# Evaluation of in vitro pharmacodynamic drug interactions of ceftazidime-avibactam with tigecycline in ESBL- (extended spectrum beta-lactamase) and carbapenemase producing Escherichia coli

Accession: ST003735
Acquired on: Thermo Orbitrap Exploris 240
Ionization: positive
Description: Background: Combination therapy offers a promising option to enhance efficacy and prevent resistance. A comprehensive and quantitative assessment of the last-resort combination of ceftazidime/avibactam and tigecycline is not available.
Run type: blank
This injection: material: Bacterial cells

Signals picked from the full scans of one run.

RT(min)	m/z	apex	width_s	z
2.29	236.1391	3.7e4	8	-
2.30	117.0738	1.2e6	19	-
2.30	76.0391	6.7e5	3	-
2.30	228.4167	8.7e4	16	-
2.30	99.0916	5.4e4	45	-
2.30	135.0274	3.8e4	8	-
2.30	454.3273	3.5e4	11	-
2.30	326.3775	3.3e4	7	-
2.32	100.0757	5.6e5	8	-
2.32	371.1007	5.3e4	7	-
2.32	207.0875	4.3e4	163	-
2.33	130.0497	1.5e6	16	-
2.33	680.4790	5.2e4	166	-
2.33	196.1079	4.6e4	48	-
2.35	139.0500	2.7e5	6	-
2.35	138.0912	5.3e4	95	-
2.35	168.0766	4.4e4	83	-
2.35	308.1600	3.8e4	11	-
2.35	95.0602	3.8e4	65	-
2.35	143.0894	3.7e4	17	-
2.35	195.1489	3.5e4	4	-
2.36	74.0963	6.9e5	7	1
2.36	76.0391	6.6e5	9	-
2.36	276.1703	9.3e4	107	-
2.36	170.0963	4.2e4	12	-
2.36	307.1650	3.7e4	15	-
2.36	202.1073	3.7e4	15	-
2.36	292.1654	3.5e4	9	-
2.36	280.1734	3.3e4	4	-
2.38	98.0599	2.4e5	7	-
2.38	123.0873	3.8e4	40	-
2.40	122.0626	4.3e4	18	-
2.41	234.1527	4.3e4	62	-
2.41	292.1370	3.7e4	60	-
2.41	759.5671	3.3e4	14	-
2.43	60.0443	1.2e6	22	-
2.43	84.0442	2.8e5	40	-
2.43	388.2538	4.2e4	18	-
2.43	267.1337	3.2e4	7	-
2.44	581.5718	4.1e4	23	-
2.44	212.1109	3.7e4	17	-
2.44	81.0446	3.4e4	27	-
2.46	140.0704	6.4e4	33	-
2.46	80.0493	6.1e4	19	-
2.46	61.0105	4.6e4	59	-
2.46	124.0391	3.8e4	13	-
2.47	84.0806	3.0e5	23	-
2.47	166.0887	9.0e4	4	-
2.47	145.0687	6.4e4	14	-
2.47	282.1446	4.6e4	99	-
2.47	304.1765	4.0e4	60	-
2.47	236.1391	3.9e4	5	-
2.47	168.0910	3.5e4	29	-
2.47	243.0975	3.4e4	8	-
2.49	371.1009	3.3e4	17	-
2.50	133.0985	4.4e4	26	-
2.50	310.2122	3.5e4	17	-
2.50	327.2104	3.4e4	11	-
2.52	130.0497	1.4e6	12	-
2.52	106.0497	8.6e5	43	1
2.52	97.0395	5.5e4	22	-
2.52	380.3370	3.6e4	15	-
2.54	99.0552	6.0e4	187	-
2.54	151.0864	4.0e4	34	-
2.54	317.1891	3.9e4	7	-
2.54	154.0973	3.6e4	7	-
2.54	286.1758	3.3e4	17	-
2.54	134.0696	3.3e4	16	-
2.54	180.1017	3.3e4	20	-
2.55	74.0599	8.0e5	10	-
2.55	122.0837	1.2e5	14	-
2.55	132.1049	6.3e4	9	-
2.55	247.1651	3.5e4	20	-
2.55	609.6030	3.4e4	12	-
2.57	215.1177	7.2e4	68	-
2.57	102.0912	4.7e4	17	-
2.57	247.1440	4.0e4	13	-
2.57	216.1058	4.0e4	22	-
2.57	319.2013	3.8e4	12	-
2.57	219.0795	3.6e4	21	-
2.57	480.3526	3.5e4	61	-
2.58	159.0762	4.3e4	10	-
2.58	320.1602	4.2e4	31	-
2.58	279.1317	4.1e4	9	-
2.58	261.1268	3.8e4	16	-
2.58	219.0763	3.6e4	29	-
2.60	117.0738	1.2e6	7	-
2.60	60.0443	1.2e6	12	-
2.60	147.1126	6.3e5	15	-
2.60	231.0837	2.0e5	10	-
2.60	554.1751	4.4e4	14	-
2.61	181.0970	1.8e5	116	-
2.61	263.1423	7.0e4	88	-
2.63	76.0392	7.2e5	19	-
2.63	210.1236	6.1e4	41	-
2.63	158.1538	5.5e4	6	-
2.63	285.2170	5.2e4	96	-
2.64	253.1544	5.2e4	124	-
2.64	177.1021	5.0e4	23	-
2.64	236.1392	4.0e4	11	-
2.64	226.1073	3.3e4	6	-
2.66	130.0496	1.4e6	3	-
2.66	328.2228	1.3e5	22	-
2.66	135.0274	4.8e4	9	-
2.66	166.0908	3.8e4	5	-
2.67	84.0806	3.1e5	24	-
2.67	600.4674	4.1e4	17	-
2.67	175.0864	4.0e4	15	-
2.67	836.9562	3.9e4	9	-
2.67	284.1964	3.4e4	6	-
2.67	286.1757	3.3e4	7	-
2.67	198.0759	3.3e4	6	-
2.69	104.0705	1.2e6	28	-
2.69	98.0599	2.5e5	8	-
2.69	148.0773	7.6e4	15	-
2.69	132.0983	5.3e4	21	-
2.69	388.2538	3.3e4	15	-
2.71	130.0497	1.3e6	7	-
2.71	243.0974	4.6e4	6	-
2.71	180.0766	3.4e4	20	-
2.72	778.5158	4.5e4	12	-
2.72	166.0814	4.3e4	8	-
2.74	225.1596	3.5e4	7	-
2.74	146.0599	3.4e4	14	-
2.74	180.1130	3.4e4	21	-
2.74	230.1214	3.4e4	6	-
2.75	213.1596	1.0e5	190	-
2.75	212.1029	4.3e4	35	-
2.75	75.0633	4.3e4	43	-
2.75	292.1652	3.6e4	8	-
2.77	235.1075	4.0e4	18	-
2.77	94.0619	4.0e4	8	-
2.77	222.1236	3.8e4	36	-
2.78	61.0395	5.6e4	52	-
2.78	261.1595	3.7e4	6	-
2.78	334.2204	3.5e4	12	-
2.78	125.1071	3.3e4	17	-
2.80	196.1079	6.0e4	58	-
2.80	196.1160	5.8e4	36	-
2.80	182.1174	4.3e4	13	-
2.80	168.0911	3.8e4	21	-
2.80	124.0391	3.3e4	14	-
2.80	146.9802	3.2e4	8	-
2.81	60.0443	1.3e6	10	-
2.81	98.0599	2.6e5	5	-
2.81	166.0973	3.7e4	14	-
2.81	139.1228	3.7e4	9	-
2.83	148.0774	9.9e4	8	-
2.83	173.0741	4.5e4	40	-
2.83	69.0446	4.1e4	16	-
2.84	130.0497	1.4e6	6	-
2.84	116.0881	6.8e4	21	-
2.84	145.1051	5.3e4	73	-
2.84	216.1058	3.9e4	50	-
2.86	76.0392	7.0e5	11	-
2.86	148.0603	1.7e5	259	-
2.86	132.0984	5.6e4	19	-
2.86	186.1124	3.6e4	7	-
2.86	174.0759	3.3e4	15	-
2.86	171.1378	3.3e4	10	-
2.86	186.9809	3.3e4	6	-
2.87	307.1650	3.7e4	39	-
2.87	168.0766	3.5e4	7	-
2.89	132.1050	5.9e4	5	-
2.89	133.0980	3.2e4	6	-
2.91	166.0888	1.1e5	4	-
2.91	124.0867	4.6e4	53	-
2.92	70.0658	7.6e4	5	-
2.92	288.1915	4.5e4	12	-
2.92	200.1109	4.1e4	20	-
2.92	100.0392	3.7e4	36	-
2.94	130.0497	1.5e6	15	-
2.94	130.0861	6.4e5	18	-
2.94	284.1966	4.4e4	34	-
2.94	122.0708	4.0e4	17	-
2.94	305.1492	3.4e4	12	-
2.94	139.0500	3.2e4	12	-
2.95	142.0973	3.3e4	26	-
2.97	76.0392	6.3e5	6	-
2.97	85.0759	5.8e4	7	-
2.97	259.1110	4.2e4	18	-
2.97	153.0657	4.2e4	11	-
2.97	299.1598	4.0e4	58	-
2.97	73.0759	3.3e4	5	-
2.98	123.0871	3.8e4	22	-
2.98	166.0819	3.5e4	18	-
3.00	147.1127	6.3e5	53	-
3.01	240.1705	4.1e4	46	-
3.01	236.1279	3.5e4	29	-
3.01	344.2274	3.4e4	17	-
3.03	102.1276	5.9e5	119	-
3.03	84.0806	3.0e5	37	-
3.03	122.0849	8.8e4	6	-
3.03	135.0274	4.6e4	21	-
3.03	208.1079	3.4e4	43	-
3.04	275.1427	3.3e4	13	-
3.06	202.1073	3.5e4	18	-
3.07	134.1060	4.8e4	21	-
3.07	200.1644	4.0e4	92	-
3.07	370.2698	3.7e4	19	-
3.07	225.1596	3.6e4	10	-
3.07	212.1061	3.2e4	6	-
3.09	229.1004	5.8e4	41	-
3.09	628.1939	4.4e4	39	-
3.09	139.1228	3.6e4	24	-
3.09	159.0762	3.5e4	16	-
3.11	160.0967	5.3e4	31	-
3.11	313.1755	4.7e4	85	-
3.12	158.0922	6.9e4	54	-
3.12	124.0391	4.6e4	68	-
3.12	151.0864	4.0e4	30	-
3.12	226.1073	3.3e4	16	-
3.14	69.0446	9.3e4	8	-
3.14	118.0771	5.0e4	14	-
3.14	116.0763	4.6e4	11	-
3.14	122.0626	4.5e4	52	-
3.17	600.4674	3.7e4	10	-
3.18	60.0443	1.3e6	7	-
3.18	106.0497	8.9e5	22	-
3.18	210.0953	7.3e4	43	-
3.18	61.0105	3.6e4	32	-
3.20	130.0497	1.4e6	7	-
3.20	120.0806	1.1e6	41	-
3.20	324.1914	7.6e4	50	-
3.20	279.0930	4.4e4	24	-
3.20	236.1280	3.9e4	26	-
3.20	200.1280	3.9e4	40	-
3.20	342.1478	3.8e4	34	-
3.20	170.1287	3.7e4	33	-
3.21	195.0875	4.1e4	20	-
3.21	222.1236	3.4e4	13	-
3.21	212.1062	3.3e4	8	-
3.23	132.0982	5.5e4	9	-
3.23	490.8168	3.8e4	23	-
3.23	154.0974	3.2e4	26	-
3.24	130.0497	1.4e6	5	-
3.24	116.0721	4.6e5	4	-
3.24	98.0599	2.4e5	4	1
3.24	182.1174	4.7e4	23	-
3.24	540.4462	4.6e4	68	-
3.24	296.1602	3.5e4	22	-
3.26	146.9802	3.7e4	6	-
3.26	134.0706	3.6e4	19	-
3.26	143.0894	3.3e4	17	-
3.28	133.0316	6.0e5	359	1
3.28	233.0953	4.0e4	27	-
3.28	174.0759	3.7e4	14	-
3.29	60.0443	1.1e6	8	-
3.29	212.1028	4.2e4	44	-
3.29	125.1072	4.2e4	16	-
3.29	229.1374	4.0e4	11	-
3.31	132.1050	4.8e4	10	-
3.31	134.1174	4.4e4	5	-
3.31	180.1017	3.6e4	19	-
3.31	76.0941	3.4e4	46	-
3.31	266.1574	3.4e4	8	-
3.32	122.0827	3.3e5	4	1
3.34	271.1287	4.5e4	18	-
3.34	269.1494	3.4e4	14	-
3.35	708.4928	5.5e4	57	-
3.35	112.1120	4.5e4	27	-
3.35	91.0525	3.9e4	114	-
3.35	195.1490	3.8e4	32	-
3.37	130.0497	1.4e6	7	-
3.37	218.1496	3.7e4	7	-
3.38	117.0767	5.1e4	6	-
3.38	328.1947	3.8e4	20	-
3.38	235.1076	3.5e4	38	-
3.38	367.2013	3.3e4	10	-
3.40	388.2536	3.5e4	14	-
3.40	154.0974	3.3e4	9	-
3.41	104.0705	1.1e6	6	-
3.41	238.1548	4.0e4	62	-
3.41	96.0442	3.7e4	11	-
3.43	76.0391	5.9e5	4	-
3.43	145.1697	4.1e4	30	-
3.43	126.1007	3.8e4	6	-
3.44	60.0443	1.2e6	11	-
3.44	98.0599	2.9e5	14	-
3.46	288.1915	3.9e4	30	-
3.46	142.0973	3.3e4	48	-
3.46	226.1072	3.2e4	15	-
3.48	286.1759	3.9e4	19	-
3.48	261.1267	3.5e4	11	-
3.49	320.1601	3.4e4	18	-
3.49	247.1438	3.4e4	15	-
3.51	104.1068	4.7e5	6	-
3.51	148.0774	9.1e4	25	-
3.51	132.1047	5.6e4	5	-
3.51	122.0625	4.3e4	82	-
3.51	319.2013	3.7e4	36	-
3.51	66.0337	3.6e4	7	-
3.52	130.0497	1.4e6	4	-
3.52	187.0575	4.3e4	8	-
3.52	307.1650	3.6e4	12	-
3.52	166.0906	3.3e4	5	-
3.54	122.0993	5.0e4	79	-
3.54	614.4830	3.6e4	42	-
3.55	132.1211	5.9e4	54	-
3.55	275.1428	3.6e4	12	-
3.55	76.0940	3.6e4	12	-
3.57	106.0497	7.8e5	15	1
3.57	132.0984	6.2e4	7	-
3.57	609.6031	4.8e4	120	-
3.57	282.1446	4.3e4	16	-
3.57	779.2475	3.8e4	10	-
3.57	89.0418	3.6e4	10	-
3.57	370.2697	3.6e4	25	-
3.57	100.0392	3.4e4	28	-
3.57	600.4672	3.2e4	6	-
3.58	76.0392	7.2e5	30	-
3.58	98.0599	2.5e5	10	-
3.58	162.0759	6.0e4	238	-
3.58	559.5164	5.0e4	34	-
3.58	75.0633	4.4e4	42	-
3.58	408.3681	4.1e4	71	-
3.60	258.1449	4.0e4	33	-
3.61	117.0738	1.1e6	7	-
3.61	130.0861	6.4e5	110	-
3.61	182.1174	3.8e4	28	-
3.63	123.0872	3.4e4	23	-
3.65	60.0443	1.2e6	8	-
3.65	166.0531	4.2e4	54	-
3.66	80.0493	5.2e4	74	-
3.66	292.1653	3.8e4	12	-
3.66	139.1228	3.7e4	46	-
3.66	432.2798	3.3e4	11	-
3.68	104.0705	1.1e6	24	-
3.68	132.0984	5.8e4	5	-
3.68	540.4464	4.2e4	17	-
3.69	122.0782	1.2e5	4	-
3.69	121.0646	9.4e4	24	-
3.69	300.1913	3.5e4	9	-
3.71	84.0806	2.8e5	9	-
3.71	98.0599	2.3e5	7	-
3.71	200.1110	4.7e4	19	-
3.71	307.1650	4.0e4	6	-
3.71	266.1576	4.0e4	21	-
3.72	148.0773	8.3e4	7	-
3.72	94.0649	4.6e4	92	-
3.72	61.0105	4.3e4	25	-
3.72	259.1073	3.4e4	35	-
3.74	270.1922	1.6e5	13	1
3.74	319.2840	3.7e4	35	-
3.74	238.1549	3.3e4	15	-
3.74	288.1375	3.3e4	10	-
3.75	60.0443	1.2e6	5	-
3.75	179.0925	5.4e4	67	-
3.75	759.5673	4.2e4	17	-
3.75	175.0865	3.7e4	11	-
3.75	200.1279	3.3e4	14	-
3.77	216.1058	4.5e4	55	-
3.77	118.0771	3.5e4	27	-
3.77	151.0864	3.4e4	16	-
3.78	130.0497	1.4e6	18	-
3.78	380.3367	3.8e4	42	-
3.80	219.0797	3.8e4	12	-
3.80	388.2538	3.3e4	7	-
3.81	103.1309	6.7e4	120	-
3.81	201.0868	5.3e4	53	-
3.81	180.1017	4.1e4	35	-
3.83	268.1654	6.9e4	98	-
3.83	132.1049	5.7e4	14	-
3.83	212.1029	4.7e4	11	-
3.83	122.0999	3.9e4	25	-
3.83	279.0931	3.5e4	17	-
3.84	98.0599	2.7e5	7	-
3.84	233.0953	4.3e4	51	-
3.86	76.0941	4.3e4	14	-
3.88	60.0443	1.2e6	7	-
3.88	664.4560	6.2e4	88	-
3.88	304.1765	4.1e4	39	-
3.88	252.1471	3.7e4	96	-
3.89	628.1939	3.6e4	21	-
3.91	117.0739	1.0e6	6	-
3.91	84.0806	2.7e5	14	-
3.91	84.0443	2.7e5	89	-
3.91	148.0773	8.4e4	4	-
3.91	116.0532	7.2e4	85	-
3.91	228.4184	7.0e4	8	-
3.91	195.0875	4.1e4	33	-
3.91	282.1446	3.9e4	18	-
3.91	159.0762	3.7e4	13	-
3.91	110.0594	3.6e4	4	-
3.91	778.9147	3.4e4	15	-
3.91	194.0923	3.3e4	18	-
3.92	130.0497	1.5e6	18	-
3.92	154.0973	4.2e4	5	-
3.92	319.2013	4.2e4	21	-
3.94	106.0497	8.7e5	43	-
3.94	116.0881	6.3e4	19	-
3.94	68.0493	5.5e4	14	-
3.94	314.2072	5.5e4	42	-
3.94	133.0988	3.5e4	6	-
3.94	430.3636	3.4e4	13	-
3.94	307.1649	3.4e4	9	-
3.94	174.0759	3.4e4	25	-
3.94	320.1602	3.4e4	29	-
3.94	160.1330	3.2e4	10	-
3.95	148.0773	6.8e4	6	-
